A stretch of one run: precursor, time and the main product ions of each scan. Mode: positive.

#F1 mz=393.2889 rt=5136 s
No.	mass	I(rel)
1	179.2029	9
2	221.2149	10
3	223.0071	8
4	249.1339	13
5	281.2775	9
6	287.0274	10
7	291.0839	11
8	305.3165	21
9	308.1389	9
10	311.1207	18
11	319.1438	19
12	333.2911	33
13	335.2803	23
14	347.4122	7
15	349.1051	14
16	357.2314	16
17	375.3130	100
18	376.2509	17

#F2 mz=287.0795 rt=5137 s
No.	mass	I(rel)
1	104.9948	10
2	157.1034	2
3	169.0697	3
4	177.0222	100
5	195.1698	2
6	225.1682	2
7	228.9917	2
8	230.9677	3
9	241.1518	11
10	242.1273	2
11	243.1744	6
12	244.0432	2
13	245.1799	8
14	255.2058	3
15	259.2064	2
16	269.1360	21
17	270.2935	3
18	271.0117	3

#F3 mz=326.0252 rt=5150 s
No.	mass	I(rel)
1	223.9776	4
2	224.9779	32
3	266.0046	43
4	266.9886	100

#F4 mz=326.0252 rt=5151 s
No.	mass	I(rel)
1	185.1603	4
2	192.0969	4
3	210.0913	4
4	237.1064	4
5	238.0757	9
6	240.8413	5
7	251.0132	5
8	252.9354	4
9	264.8287	5
10	265.9063	100
11	266.9530	31
12	280.1894	5
13	289.2550	4
14	290.2565	5
15	293.2733	4
16	307.1978	9
17	308.1441	20
18	309.1882	15

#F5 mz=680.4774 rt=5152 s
No.	mass	I(rel)
1	289.1321	6
2	452.2599	7
3	537.3568	7
4	574.5118	5
5	575.9832	5
6	595.1216	23
7	604.4757	7
8	606.3116	10
9	608.4962	9
10	620.4035	11
11	622.4535	11
12	624.3400	44
13	636.1600	7
14	644.3243	7
15	645.6965	6
16	662.4176	100
17	663.4105	54
18	664.0170	6

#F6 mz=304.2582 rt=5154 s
No.	mass	I(rel)
1	112.0525	2
2	143.0791	2
3	193.0124	10
4	202.9741	6
5	204.9713	4
6	216.9886	12
7	218.9888	3
8	244.9411	21
9	249.9650	2
10	252.2952	2
11	266.9962	2
12	287.1423	3
13	304.2601	100

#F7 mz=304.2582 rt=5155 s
No.	mass	I(rel)
1	165.9150	13
2	167.1063	24
3	177.1609	14
4	203.0295	26
5	204.8178	15
6	216.9343	14
7	219.0038	30
8	224.0112	13
9	241.1569	18
10	243.1817	16
11	244.0346	33
12	244.9215	19
13	248.2091	20
14	260.2115	18
15	263.0036	26
16	286.1555	100
17	287.1071	96
18	302.0817	20

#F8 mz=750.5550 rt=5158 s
No.	mass	I(rel)
1	364.2703	37
2	365.2019	17
3	390.2090	62
4	392.2809	17
5	534.3528	19
6	609.6924	100
7	651.5779	26
8	652.5974	53
9	665.4585	54
10	669.4988	19
11	688.6427	16
12	690.4928	39
13	692.2412	27
14	705.5502	34
15	707.7335	46
16	731.8864	17
17	732.7410	76
18	733.8401	19

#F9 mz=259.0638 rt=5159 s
No.	mass	I(rel)
1	137.1231	8
2	145.0932	9
3	149.0504	16
4	157.0515	18
5	173.0634	11
6	175.0519	12
7	177.0115	19
8	182.1936	8
9	197.1112	13
10	199.1058	31
11	212.1510	9
12	213.1256	48
13	215.0481	9
14	217.0210	11
15	227.1924	31
16	231.0544	28
17	241.0982	100
18	242.1355	27

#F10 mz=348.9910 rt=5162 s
No.	mass	I(rel)
1	109.1011	46
2	110.8636	29
3	112.0743	38
4	121.0559	32
5	123.0792	34
6	140.0829	32
7	149.0229	43
8	184.9857	70
9	186.0092	34
10	285.0371	42
11	288.9816	100
12	306.1826	39
13	331.2586	49

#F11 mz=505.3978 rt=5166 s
No.	mass	I(rel)
1	197.0265	7
2	285.1905	11
3	329.1927	10
4	349.2176	6
5	387.2198	6
6	417.4106	21
7	419.3655	9
8	420.2039	7
9	431.3628	12
10	443.4205	7
11	445.1811	34
12	446.1414	9
13	447.3308	11
14	459.4165	14
15	471.3186	8
16	487.4155	100
17	488.2622	27
18	489.0173	10

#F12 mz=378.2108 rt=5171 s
No.	mass	I(rel)
1	79.0883	10
2	195.2115	68
3	204.1093	14
4	210.0861	11
5	225.1241	11
6	272.0862	11
7	281.3350	14
8	290.2218	30
9	312.3384	22
10	314.2555	14
11	318.2735	29
12	320.1997	12
13	334.2130	60
14	342.2611	10
15	349.1100	14
16	350.0898	13
17	360.2527	100
18	361.3073	33

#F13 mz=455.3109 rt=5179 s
No.	mass	I(rel)
1	193.0878	15
2	251.0821	25
3	295.1022	19
4	307.2232	20
5	315.1438	22
6	323.1462	31
7	325.2183	35
8	329.2781	32
9	330.7459	16
10	367.2774	46
11	369.2607	15
12	370.1584	27
13	381.1334	21
14	395.2297	100
15	396.1859	15
16	399.1231	20
17	437.2785	100
18	438.2662	60

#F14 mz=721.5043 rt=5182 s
No.	mass	I(rel)
1	255.1331	7
2	419.3038	6
3	477.1174	7
4	530.4740	5
5	563.2141	12
6	595.3618	7
7	616.6957	6
8	617.4122	6
9	623.5764	11
10	633.5283	14
11	636.4258	8
12	647.2711	8
13	661.3424	42
14	663.3154	6
15	702.9688	21
16	703.7882	25
17	704.6842	14
18	721.5029	100

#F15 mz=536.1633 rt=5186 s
No.	mass	I(rel)
1	149.0443	68
2	167.0551	13
3	221.0838	12
4	223.0630	12
5	225.0427	4
6	239.0934	6
7	281.0500	87
8	283.0303	2
9	299.0606	100
10	326.9645	5
11	341.0172	10
12	344.9745	29
13	359.0263	15
14	415.0348	37
15	417.8572	7
16	476.8653	3

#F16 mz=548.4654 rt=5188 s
No.	mass	I(rel)
1	264.2684	14
2	305.1323	15
3	306.0415	18
4	341.2545	20
5	418.1487	15
6	436.4279	11
7	460.3292	12
8	463.2688	15
9	464.1948	14
10	475.3019	80
11	488.4282	15
12	489.1807	26
13	490.3844	22
14	503.3540	13
15	504.7465	19
16	530.4474	100
17	531.3892	71
18	539.9037	55

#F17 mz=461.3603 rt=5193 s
No.	mass	I(rel)
1	141.1535	23
2	255.1118	15
3	269.1843	11
4	271.2857	10
5	289.0933	64
6	303.2023	25
7	307.2659	30
8	313.3013	10
9	321.3150	11
10	329.2711	16
11	337.2758	10
12	373.4308	22
13	387.3205	24
14	401.2270	39
15	403.1825	35
16	405.3035	19
17	443.2999	100
18	444.2565	17

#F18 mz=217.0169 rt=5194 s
No.	mass	I(rel)
1	118.9603	4
2	129.0604	6
3	135.1077	7
4	143.1845	16
5	147.0944	7
6	153.1171	12
7	155.1051	62
8	157.1426	100
9	157.9319	13
10	160.1898	9
11	172.0508	4
12	173.1455	84
13	175.0852	32
14	179.0674	7
15	180.9976	5
16	183.2029	5
17	188.9323	5
18	199.1101	66

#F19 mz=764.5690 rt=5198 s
No.	mass	I(rel)
1	184.0257	3
2	313.3301	2
3	623.5063	100
4	624.4651	3
5	664.5868	3
6	665.5090	3
7	679.2690	4
8	682.9502	4
9	703.1968	2
10	704.3553	6
11	705.2975	3
12	706.2288	5
13	707.0786	4
14	719.8984	3
15	721.2844	3
16	745.8223	4
17	746.6680	12
18	747.5896	9

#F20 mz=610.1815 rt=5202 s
No.	mass	I(rel)
1	149.0444	47
2	167.0546	8
3	221.0835	57
4	225.0420	7
5	239.0942	24
6	255.2325	4
7	266.9974	14
8	268.9777	7
9	281.0502	34
10	283.2627	29
11	285.0087	100
12	299.0608	38
13	326.9643	4
14	344.9745	18
15	355.0687	93
16	400.9836	25
17	415.0343	10
18	418.9952	17

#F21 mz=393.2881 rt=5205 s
No.	mass	I(rel)
1	149.9642	4
2	205.0617	5
3	223.2002	4
4	237.1298	4
5	261.1109	5
6	305.1345	4
7	311.1552	10
8	319.2177	12
9	331.0967	4
10	333.1029	15
11	335.2742	7
12	347.1888	6
13	349.1029	5
14	357.2956	5
15	365.2259	6
16	375.3266	36
17	376.3550	6
18	393.2915	100

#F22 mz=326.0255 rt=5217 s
No.	mass	I(rel)
1	223.9771	4
2	224.9779	32
3	233.0348	2
4	266.0046	42
5	266.9886	100

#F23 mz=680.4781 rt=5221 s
No.	mass	I(rel)
1	396.3252	9
2	448.4145	10
3	550.2195	16
4	593.1417	11
5	595.2437	23
6	598.0236	11
7	604.3601	11
8	617.2389	15
9	619.0587	14
10	620.3599	27
11	622.3085	12
12	624.5250	30
13	635.2964	12
14	636.2404	9
15	637.4951	10
16	638.5964	12
17	662.4841	100
18	663.4773	52

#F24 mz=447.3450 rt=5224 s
No.	mass	I(rel)
1	99.1173	11
2	141.0495	71
3	149.0218	3
4	288.2125	7
5	289.1373	100
6	307.1668	28
7	347.1551	3
8	387.2620	3
9	389.4157	2
10	403.4095	3
11	405.2791	2
12	429.4227	13

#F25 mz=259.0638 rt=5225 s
No.	mass	I(rel)
1	115.1310	13
2	133.0739	7
3	157.1140	22
4	161.0928	8
5	171.0778	8
6	175.1133	8
7	179.9949	6
8	185.0304	11
9	199.1621	47
10	201.7899	8
11	203.1328	15
12	212.0309	10
13	213.1565	26
14	216.1823	9
15	217.1212	43
16	231.2188	21
17	241.0642	100
18	241.8829	31

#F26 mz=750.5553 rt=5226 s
No.	mass	I(rel)
1	361.4433	40
2	364.3381	38
3	365.3476	27
4	390.1530	76
5	609.6545	100
6	646.3380	22
7	651.7288	26
8	652.6449	38
9	665.1307	44
10	689.8186	21
11	690.4889	41
12	691.9254	27
13	693.0021	23
14	706.4271	22
15	707.3315	23
16	732.0959	63
17	732.7369	75
18	733.8678	49

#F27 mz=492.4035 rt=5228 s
No.	mass	I(rel)
1	183.1505	2
2	270.1920	5
3	288.7153	3
4	372.2448	2
5	386.2691	3
6	404.1969	2
7	407.1389	4
8	410.0682	3
9	411.2007	7
10	431.2043	5
11	432.2068	10
12	433.0930	3
13	434.1457	4
14	446.5121	7
15	447.2858	100
16	448.4516	3
17	474.3940	23
18	475.3593	17

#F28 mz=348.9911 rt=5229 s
No.	mass	I(rel)
1	93.0181	25
2	104.9923	45
3	110.1245	25
4	114.9724	23
5	123.1162	26
6	138.9448	23
7	140.1755	20
8	184.9853	49
9	188.0460	23
10	197.8152	20
11	215.0576	22
12	259.8898	26
13	278.8845	25
14	288.9815	100

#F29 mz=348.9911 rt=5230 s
No.	mass	I(rel)
1	133.1765	10
2	209.2613	16
3	237.1151	10
4	249.1396	17
5	264.0559	15
6	279.2611	14
7	280.2831	11
8	289.1993	23
9	291.1256	25
10	292.9948	18
11	303.2014	15
12	304.9807	11
13	306.3237	10
14	307.0617	11
15	308.0961	9
16	330.3460	25
17	331.3139	100
18	332.1783	26

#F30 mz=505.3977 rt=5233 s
No.	mass	I(rel)
1	249.1568	9
2	357.3863	8
3	391.2726	11
4	417.2487	16
5	420.2735	14
6	421.1148	7
7	423.1810	16
8	443.6620	9
9	445.3974	30
10	447.3491	29
11	457.4262	7
12	459.3007	14
13	461.1907	12
14	469.3539	10
15	478.2163	7
16	487.3665	100
17	488.3507	28
18	496.7520	17

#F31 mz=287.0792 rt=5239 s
No.	mass	I(rel)
1	104.9680	9
2	137.1394	3
3	147.0565	3
4	159.1117	3
5	176.9661	100
6	178.1533	2
7	204.9776	8
8	207.8627	3
9	213.0756	4
10	224.8561	2
11	227.0463	4
12	229.0407	6
13	241.1702	11
14	251.1147	3
15	259.1392	5
16	269.1622	26
17	270.2291	4
18	271.0703	2

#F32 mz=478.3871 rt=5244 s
No.	mass	I(rel)
1	271.1444	13
2	337.1689	9
3	362.1269	9
4	366.1740	10
5	390.4284	9
6	392.4819	9
7	393.2861	22
8	396.0468	23
9	405.1620	15
10	416.3439	12
11	418.2773	60
12	419.8654	19
13	432.3369	12
14	433.1104	21
15	442.3345	15
16	443.2687	9
17	460.3940	95
18	461.2470	100

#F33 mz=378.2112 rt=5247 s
No.	mass	I(rel)
1	95.0229	24
2	124.0431	23
3	128.9834	18
4	143.0924	37
5	207.9563	28
6	225.0787	26
7	235.2007	40
8	286.2449	70
9	289.6796	34
10	292.7940	100
11	296.0683	23
12	317.7839	24
13	318.9544	30
14	319.9582	28
15	334.1796	21
16	360.3433	88
17	361.2495	56
18	361.9077	42

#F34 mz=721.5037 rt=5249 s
No.	mass	I(rel)
1	449.2465	16
2	533.4344	17
3	534.3790	15
4	580.5112	26
5	595.3108	27
6	606.4276	19
7	617.2299	16
8	623.7013	28
9	636.4225	33
10	639.2834	23
11	647.2604	23
12	661.3341	99
13	662.3711	16
14	663.3445	22
15	685.5441	22
16	694.6199	14
17	702.5288	17
18	703.7479	100

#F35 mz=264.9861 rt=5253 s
No.	mass	I(rel)
1	97.1268	4
2	109.0735	5
3	121.0278	9
4	123.0738	6
5	125.0626	4
6	135.1039	11
7	139.1169	4
8	149.1647	4
9	151.0635	5
10	177.1710	4
11	187.1359	5
12	190.9299	5
13	205.1647	9
14	221.0992	4
15	229.1751	6
16	246.2205	12
17	247.1602	100
18	248.0473	5

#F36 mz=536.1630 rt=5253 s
No.	mass	I(rel)
1	109.0999	3
2	147.0652	3
3	149.0444	75
4	167.0546	16
5	221.0837	13
6	223.0629	9
7	225.0419	4
8	239.0935	5
9	281.0502	88
10	299.0607	100
11	326.9648	5
12	341.0161	10
13	344.9749	27
14	355.0662	3
15	359.0272	15
16	415.0353	37
17	417.8539	4
18	476.8630	2

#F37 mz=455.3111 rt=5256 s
No.	mass	I(rel)
1	209.0126	2
2	251.1598	3
3	267.1265	2
4	281.0684	2
5	309.2182	2
6	315.1273	3
7	323.2160	2
8	325.1352	2
9	341.3006	2
10	367.1658	4
11	370.0424	2
12	373.1204	2
13	381.1662	5
14	395.1729	4
15	411.1371	3
16	437.4146	10
17	438.3995	6
18	455.3052	100

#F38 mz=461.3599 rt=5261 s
No.	mass	I(rel)
1	85.0794	10
2	141.1307	18
3	155.1174	18
4	255.1138	16
5	289.1057	45
6	303.0888	29
7	307.1180	11
8	325.0397	11
9	343.0343	13
10	361.2689	11
11	387.1499	18
12	401.2974	49
13	403.1859	11
14	405.2333	12
15	419.3016	22
16	425.4112	10
17	443.3479	100
18	444.2914	29

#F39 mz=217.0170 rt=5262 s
No.	mass	I(rel)
1	59.0044	3
2	113.0436	9
3	115.1035	5
4	130.0459	6
5	130.9935	8
6	135.1654	5
7	143.1470	17
8	147.1924	6
9	155.1785	64
10	157.1023	96
11	157.8743	14
12	159.0650	22
13	160.0343	5
14	167.0034	4
15	173.1229	61
16	182.0352	11
17	185.0892	6
18	199.0807	100

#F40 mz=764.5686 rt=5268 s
No.	mass	I(rel)
1	183.9961	3
2	507.3929	3
3	579.5614	5
4	620.3931	2
5	623.5380	100
6	624.5189	2
7	665.4928	2
8	666.5624	2
9	678.9767	5
10	679.7747	7
11	682.5752	3
12	704.6150	5
13	706.1675	6
14	706.9374	5
15	721.5117	3
16	745.6761	4
17	746.5764	11
18	747.5819	10

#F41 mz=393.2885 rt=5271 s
No.	mass	I(rel)
1	177.2194	5
2	261.0279	7
3	263.0909	5
4	281.1505	9
5	291.1940	7
6	293.1169	5
7	305.3236	10
8	311.2704	8
9	319.2520	7
10	325.0199	5
11	333.2902	26
12	334.3829	6
13	335.2026	12
14	347.2430	7
15	351.2700	9
16	365.1922	6
17	375.2402	47
18	393.2893	100

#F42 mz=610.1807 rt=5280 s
No.	mass	I(rel)
1	149.0443	20
2	221.0834	31
3	225.0419	2
4	239.0936	12
5	266.9993	4
6	281.0501	14
7	283.2618	13
8	285.0089	28
9	299.0608	17
10	344.9752	5
11	355.0686	100
12	400.9833	10
13	415.0344	10
14	418.9931	6
15	489.0512	3

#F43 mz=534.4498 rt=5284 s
No.	mass	I(rel)
1	252.2001	19
2	329.1158	17
3	447.4284	13
4	449.0618	35
5	449.8632	13
6	452.3405	15
7	472.7557	15
8	474.3378	62
9	475.2790	21
10	476.1923	28
11	477.4832	12
12	490.2897	13
13	498.4474	16
14	499.3968	15
15	506.9979	17
16	516.4229	100
17	517.3781	75
18	525.3759	12

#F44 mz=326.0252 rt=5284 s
No.	mass	I(rel)
1	223.9777	5
2	224.9781	32
3	266.0049	42
4	266.9888	100

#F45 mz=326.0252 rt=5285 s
No.	mass	I(rel)
1	111.0974	3
2	169.1655	3
3	184.0508	4
4	191.0686	4
5	208.1307	3
6	241.1154	11
7	265.0225	8
8	266.0432	100
9	266.9951	39
10	267.8982	4
11	280.2624	9
12	281.7956	4
13	283.2849	4
14	284.2245	8
15	291.0449	5
16	307.2840	16
17	308.1675	29
18	309.2285	12

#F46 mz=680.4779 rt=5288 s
No.	mass	I(rel)
1	416.2063	8
2	508.4496	8
3	536.1526	6
4	542.3969	8
5	546.4323	7
6	595.3175	17
7	603.3317	7
8	620.3438	18
9	621.3883	7
10	622.3857	17
11	623.6613	17
12	624.6063	61
13	638.8537	9
14	644.5615	10
15	650.0740	8
16	652.8049	8
17	662.4718	100
18	663.4433	34

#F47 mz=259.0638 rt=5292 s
No.	mass	I(rel)
1	109.0835	12
2	151.0130	7
3	156.9301	24
4	163.0830	17
5	173.1475	8
6	175.1511	11
7	189.1467	8
8	199.1032	15
9	203.1429	14
10	213.0800	100
11	214.0041	21
12	217.0376	73
13	229.0615	7
14	230.2446	7
15	231.0505	56
16	240.1867	43
17	241.1187	65
18	242.1878	50

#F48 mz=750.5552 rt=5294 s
No.	mass	I(rel)
1	364.3140	25
2	365.2679	30
3	366.3104	15
4	387.4142	21
5	390.3416	36
6	494.3927	16
7	609.5836	55
8	635.7704	18
9	652.6110	25
10	667.9454	25
11	690.4744	52
12	692.4871	38
13	706.0345	15
14	707.5758	22
15	715.7563	25
16	732.5244	100
17	733.5676	25
18	734.2933	15

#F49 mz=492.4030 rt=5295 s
No.	mass	I(rel)
1	270.2832	13
2	325.1430	3
3	328.0055	3
4	374.2729	3
5	378.1788	4
6	404.3336	3
7	410.0602	7
8	419.2994	3
9	430.4710	4
10	431.4408	5
11	432.3909	11
12	434.3654	8
13	446.3003	4
14	447.3260	100
15	449.4882	4
16	474.4050	29
17	475.2804	4
18	477.7501	3

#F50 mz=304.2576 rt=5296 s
No.	mass	I(rel)
1	112.0867	1
2	125.9193	1
3	193.0117	3
4	202.9714	2
5	204.9715	1
6	216.9881	5
7	229.2105	1
8	243.9425	1
9	244.9410	7
10	248.1348	1
11	304.2601	100

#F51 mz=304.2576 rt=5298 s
No.	mass	I(rel)
1	135.1182	17
2	149.1209	20
3	169.2037	14
4	192.9800	24
5	194.1163	15
6	202.2108	17
7	205.0236	25
8	221.2171	16
9	232.1126	17
10	241.1152	15
11	244.1688	18
12	258.2278	21
13	262.1313	49
14	263.0977	16
15	263.7999	22
16	270.2833	21
17	286.2022	64
18	287.1823	100

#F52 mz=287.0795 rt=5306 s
No.	mass	I(rel)
1	105.0038	18
2	137.0238	6
3	155.1209	5
4	161.1003	3
5	177.0285	100
6	197.1805	3
7	205.1190	5
8	217.2255	4
9	223.0299	2
10	226.0721	3
11	227.2110	9
12	228.1144	2
13	239.1315	3
14	241.0975	6
15	245.3015	3
16	251.2394	3
17	269.1264	30
18	270.3087	5

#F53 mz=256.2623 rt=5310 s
No.	mass	I(rel)
1	88.1036	7
2	137.0848	8
3	156.1854	6
4	174.1024	5
5	179.1255	6
6	181.0728	6
7	182.0731	6
8	184.0710	5
9	192.0356	7
10	195.1329	7
11	196.1397	12
12	197.1583	9
13	198.1703	9
14	209.0699	5
15	210.2299	5
16	214.0283	22
17	238.2301	100
18	239.1515	82

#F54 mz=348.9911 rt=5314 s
No.	mass	I(rel)
1	149.1581	23
2	166.9474	17
3	187.1449	20
4	195.1254	16
5	238.9696	20
6	247.0437	24
7	267.1165	22
8	277.1588	20
9	290.2248	31
10	291.0458	18
11	302.3396	15
12	303.3082	19
13	313.0408	17
14	317.2166	27
15	321.1570	20
16	330.1176	28
17	331.2433	100
18	332.0812	16

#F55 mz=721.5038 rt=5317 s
No.	mass	I(rel)
1	415.1115	19
2	461.3147	19
3	514.3698	19
4	580.5244	39
5	606.6738	20
6	623.6368	24
7	632.5823	16
8	636.2748	40
9	637.2033	24
10	639.3662	34
11	647.0475	23
12	661.4438	50
13	662.6310	32
14	663.4164	38
15	679.2565	23
16	689.5764	17
17	703.5245	100
18	704.2981	34

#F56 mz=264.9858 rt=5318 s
No.	mass	I(rel)
1	95.0854	4
2	97.1010	5
3	109.1008	5
4	111.1165	3
5	121.1008	3
6	123.1166	3
7	135.1164	4
8	149.1324	4
9	163.1477	2
10	221.9922	4
11	222.9760	100
12	223.9772	62
13	224.9780	17
14	247.2414	14
15	264.9862	85

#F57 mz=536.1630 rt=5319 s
No.	mass	I(rel)
1	147.0651	3
2	149.0443	51
3	167.0549	11
4	221.0832	13
5	223.0630	11
6	239.0928	5
7	281.0502	85
8	297.0815	3
9	299.0606	100
10	326.9645	4
11	341.0163	10
12	344.9755	12
13	359.0275	18
14	415.0349	52
15	417.8549	3
16	476.8682	7
17	503.1057	7

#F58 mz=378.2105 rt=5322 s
No.	mass	I(rel)
1	196.0603	16
2	216.1883	29
3	234.2708	12
4	237.1729	12
5	248.9496	13
6	250.2084	12
7	256.0247	16
8	265.8885	16
9	283.7660	17
10	290.2295	30
11	292.9542	100
12	315.3769	16
13	316.1984	38
14	318.1284	47
15	319.0677	53
16	320.2430	34
17	336.0245	14
18	348.1531	47

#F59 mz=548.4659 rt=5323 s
No.	mass	I(rel)
1	264.2138	11
2	305.1045	28
3	306.1430	32
4	341.2674	14
5	436.4496	23
6	460.6619	18
7	463.1794	18
8	464.0284	11
9	467.1243	11
10	475.5469	73
11	488.3887	41
12	489.3136	33
13	490.2854	21
14	504.2839	18
15	513.3901	12
16	530.4561	100
17	531.3666	96
18	539.9965	69

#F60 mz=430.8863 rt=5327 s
No.	mass	I(rel)
1	208.9403	12
2	210.8015	5
3	311.2570	4
4	318.8428	56
5	320.8495	100
6	343.0437	2
7	413.2733	3

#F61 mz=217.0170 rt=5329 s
No.	mass	I(rel)
1	105.0511	3
2	111.0675	6
3	115.1067	6
4	133.0921	5
5	143.0197	14
6	144.9363	4
7	147.1057	4
8	155.1626	52
9	156.1143	2
10	157.1877	88
11	158.0331	10
12	161.1156	3
13	173.1132	37
14	175.1460	17
15	188.0598	6
16	189.0374	11
17	199.0641	100

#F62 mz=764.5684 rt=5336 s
No.	mass	I(rel)
1	184.0813	6
2	210.1713	2
3	269.2734	4
4	413.1628	3
5	579.5659	5
6	595.1831	3
7	623.5168	100
8	679.3335	11
9	690.3865	3
10	704.7102	11
11	705.8019	5
12	707.0300	7
13	720.3500	3
14	737.4863	3
15	746.2816	14
16	747.0375	4
17	747.7136	7
18	756.0284	5

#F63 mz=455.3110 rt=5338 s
No.	mass	I(rel)
1	223.0921	21
2	237.0803	33
3	281.1189	25
4	315.1381	22
5	325.0751	29
6	329.1558	30
7	341.6642	25
8	367.2305	33
9	369.9664	32
10	373.0086	23
11	381.2207	33
12	393.4242	23
13	395.2230	63
14	397.2128	33
15	409.4678	26
16	437.2131	100
17	438.2972	37
18	446.9529	22

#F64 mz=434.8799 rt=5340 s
No.	mass	I(rel)
1	161.9593	2
2	178.0410	4
3	208.9676	4
4	210.9210	9
5	212.8686	3
6	320.8746	26
7	322.8810	100
8	324.8470	36
9	375.2193	2
10	416.3197	7
11	417.3311	9

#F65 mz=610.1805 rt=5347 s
No.	mass	I(rel)
1	149.0444	20
2	167.0559	3
3	221.0835	30
4	225.0430	3
5	239.0938	14
6	255.2309	2
7	281.0510	13
8	283.2626	15
9	285.0088	33
10	299.0603	21
11	344.9751	4
12	355.0686	100
13	400.9821	11
14	415.0359	9
15	418.9931	5

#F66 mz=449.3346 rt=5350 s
No.	mass	I(rel)
1	141.0056	28
2	263.1821	8
3	265.2248	10
4	277.1472	10
5	290.1822	29
6	291.1649	29
7	309.1444	9
8	343.3896	9
9	361.2240	11
10	367.1016	24
11	387.2857	14
12	389.2546	37
13	391.1536	25
14	403.2110	9
15	413.2629	19
16	431.2880	100
17	432.2827	20
18	440.4558	10

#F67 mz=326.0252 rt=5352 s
No.	mass	I(rel)
1	223.9772	4
2	224.9779	32
3	266.0046	41
4	266.9886	100

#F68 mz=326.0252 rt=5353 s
No.	mass	I(rel)
1	164.0175	3
2	183.0616	4
3	191.1203	4
4	225.1357	3
5	237.2558	5
6	244.0062	9
7	263.0694	5
8	266.0330	100
9	267.1158	46
10	268.1266	10
11	269.2108	3
12	280.2011	4
13	281.2720	6
14	283.7563	4
15	290.3005	3
16	307.2188	17
17	308.2217	42
18	309.2051	12

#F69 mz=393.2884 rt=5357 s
No.	mass	I(rel)
1	113.9165	9
2	179.1140	8
3	235.1293	10
4	239.1183	9
5	247.1208	7
6	279.2310	11
7	281.0984	17
8	297.3164	10
9	307.9618	8
10	311.0746	37
11	322.3403	11
12	333.2112	58
13	335.2950	15
14	351.0513	8
15	357.2621	11
16	361.2313	8
17	375.3071	100
18	376.2626	21

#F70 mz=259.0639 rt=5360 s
No.	mass	I(rel)
1	129.9933	9
2	133.0635	14
3	149.1662	20
4	156.9357	22
5	171.1596	19
6	173.1045	13
7	175.1189	25
8	184.0225	11
9	187.1037	11
10	199.0984	40
11	213.1828	87
12	216.2567	26
13	217.0452	71
14	230.1942	25
15	239.1922	8
16	240.1990	33
17	241.1409	100
18	242.1281	17

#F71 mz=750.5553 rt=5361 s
No.	mass	I(rel)
1	365.4199	20
2	386.2585	26
3	390.3399	27
4	609.6876	49
5	636.8636	27
6	646.2042	17
7	652.6145	32
8	665.3157	21
9	666.4927	22
10	689.8757	49
11	690.7496	42
12	691.9016	23
13	705.5776	25
14	706.5787	20
15	714.4756	25
16	731.6027	18
17	732.5692	100
18	733.6584	40

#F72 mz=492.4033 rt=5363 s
No.	mass	I(rel)
1	270.2170	11
2	362.3247	2
3	364.1770	2
4	385.8053	5
5	403.3052	2
6	406.9581	3
7	408.1115	3
8	409.9883	4
9	411.2067	10
10	431.9868	9
11	432.9663	4
12	434.3780	8
13	447.2778	100
14	448.3563	2
15	450.2887	3
16	456.5004	2
17	474.3827	18
18	475.2629	8

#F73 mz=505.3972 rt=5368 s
No.	mass	I(rel)
1	195.0118	8
2	227.2164	5
3	293.2837	6
4	319.1570	8
5	403.3845	5
6	411.3030	7
7	420.0384	8
8	420.9024	6
9	443.5129	7
10	445.3653	39
11	446.2084	11
12	447.2578	11
13	459.5338	7
14	469.2816	7
15	477.7352	6
16	487.4246	100
17	488.3846	22
18	497.1223	9

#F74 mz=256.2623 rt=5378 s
No.	mass	I(rel)
1	99.0451	6
2	116.1048	15
3	137.0876	7
4	153.1251	6
5	168.1199	6
6	174.0957	8
7	177.0974	4
8	196.1198	40
9	197.0430	5
10	198.1758	10
11	210.1597	24
12	214.1431	23
13	220.2431	12
14	221.2736	6
15	228.1633	16
16	238.2450	89
17	239.1500	44
18	256.2655	100

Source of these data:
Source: Mus musculus
Mass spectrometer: LTQ Orbitrap Velos
Method: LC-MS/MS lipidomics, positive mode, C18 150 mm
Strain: C57BL/6J
Extract: MPLEx chloroform/methanol, lipid phase
Material: brain cortex
Treatment: West Nile virus E218A mutant
Time: 1 days
Project: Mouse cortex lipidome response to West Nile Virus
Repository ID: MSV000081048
